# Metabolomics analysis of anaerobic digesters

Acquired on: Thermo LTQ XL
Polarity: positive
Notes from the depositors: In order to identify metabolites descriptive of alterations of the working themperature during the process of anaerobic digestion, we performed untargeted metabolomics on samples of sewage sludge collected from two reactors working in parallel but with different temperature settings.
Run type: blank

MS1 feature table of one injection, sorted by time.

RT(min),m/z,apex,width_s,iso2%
21.14,130.057,5.4e3,7,-
21.16,256.973,1.2e4,38,-
21.16,406.202,9.5e3,73,-
21.16,193.143,6.8e3,19,-
21.17,164.079,1.2e4,5,-
21.17,326.067,1.1e4,15,-
21.17,224.128,1.0e4,33,-
21.17,164.092,7.8e3,9,-
21.20,325.073,1.7e4,29,-
21.20,120.966,1.5e4,7,-
21.20,463.302,8.4e3,15,-
21.20,139.991,7.5e3,10,-
21.20,419.277,7.5e3,9,-
21.22,165.109,3.5e5,98,-
21.22,268.103,1.2e4,58,-
21.22,79.990,1.1e4,16,-
21.23,155.087,9.6e3,28,-
21.23,391.284,8.0e3,28,-
21.23,213.934,7.0e3,5,-
21.25,81.988,2.5e4,20,-
21.26,140.001,1.9e5,5,-
21.26,277.105,5.6e3,8,-
21.28,164.107,9.3e4,10,-
21.28,164.140,1.5e4,10,-
21.28,546.400,1.4e4,18,-
21.28,286.106,1.1e4,8,-
21.28,547.402,9.6e3,35,-
21.28,158.985,8.6e3,49,-
21.28,482.404,8.3e3,5,-
21.28,217.050,7.3e3,14,-
21.29,101.071,9.0e4,73,-
21.29,164.103,3.1e4,9,-
21.29,124.087,1.0e4,12,-
21.29,95.060,7.8e3,6,-
21.31,166.106,1.9e5,26,-
21.31,222.151,7.9e3,14,-
21.31,59.047,6.5e3,23,-
21.31,655.381,6.0e3,5,-
21.31,378.321,5.2e3,11,-
21.32,325.072,1.4e4,8,-
21.32,256.952,5.2e3,5,-
21.34,194.117,8.5e3,24,-
21.34,289.113,7.7e3,6,-
21.35,611.355,1.0e4,12,-
21.35,294.929,5.7e3,9,-
21.37,164.104,3.3e4,25,-
21.37,155.154,8.8e3,23,-
21.37,213.934,8.6e3,13,-
21.37,267.172,7.8e3,32,-
21.38,81.988,2.5e4,18,-
21.38,164.120,1.6e4,31,-
21.38,326.067,1.3e4,32,-
21.38,268.103,1.3e4,26,-
21.40,178.125,3.0e4,61,-
21.40,164.126,8.9e3,10,-
21.40,204.995,6.5e3,30,-
21.41,164.113,6.9e4,6,-
21.46,286.107,1.7e4,12,-
21.46,286.121,1.6e4,43,-
21.46,146.094,1.5e4,14,-
21.46,114.893,1.1e4,26,-
21.46,503.376,8.4e3,5,-
21.47,192.141,4.4e4,40,-
21.47,321.131,7.4e3,10,-
21.49,109.076,6.9e3,21,-
21.49,507.329,6.7e3,14,-
21.50,459.351,7.4e3,14,-
21.52,56.049,7.8e3,14,-
21.52,139.991,7.7e3,9,-
21.55,286.120,2.4e4,4,-
21.55,60.045,9.4e3,8,-
21.55,155.154,7.3e3,7,-
21.55,98.975,5.3e3,10,-
21.56,144.982,2.8e4,55,-
21.56,328.320,1.5e4,7,-
21.56,463.302,7.9e3,6,-
21.56,237.979,7.7e3,7,-
21.56,247.209,7.4e3,19,-
21.56,354.942,7.3e3,12,-
21.58,140.001,1.5e5,13,-
21.58,241.049,1.1e4,27,-
21.58,399.999,1.0e4,9,-
21.58,391.225,7.9e3,10,-
21.58,67.029,7.1e3,4,-
21.58,95.024,6.0e3,6,-
21.59,98.975,1.1e4,8,-
21.59,59.047,6.8e3,64,-
21.61,325.073,1.6e4,15,-
21.61,150.094,1.4e4,56,-
21.61,277.104,5.5e3,11,-
21.62,207.159,9.2e3,22,-
21.62,183.047,8.8e3,12,-
21.62,251.185,5.7e3,6,-
21.64,114.091,1.7e4,20,-
21.64,151.096,1.3e4,35,-
21.64,104.107,9.4e3,25,-
21.64,130.059,7.8e3,6,-
21.65,83.060,9.1e3,41,-
21.65,199.180,8.3e3,15,-
21.68,146.093,2.7e4,10,-
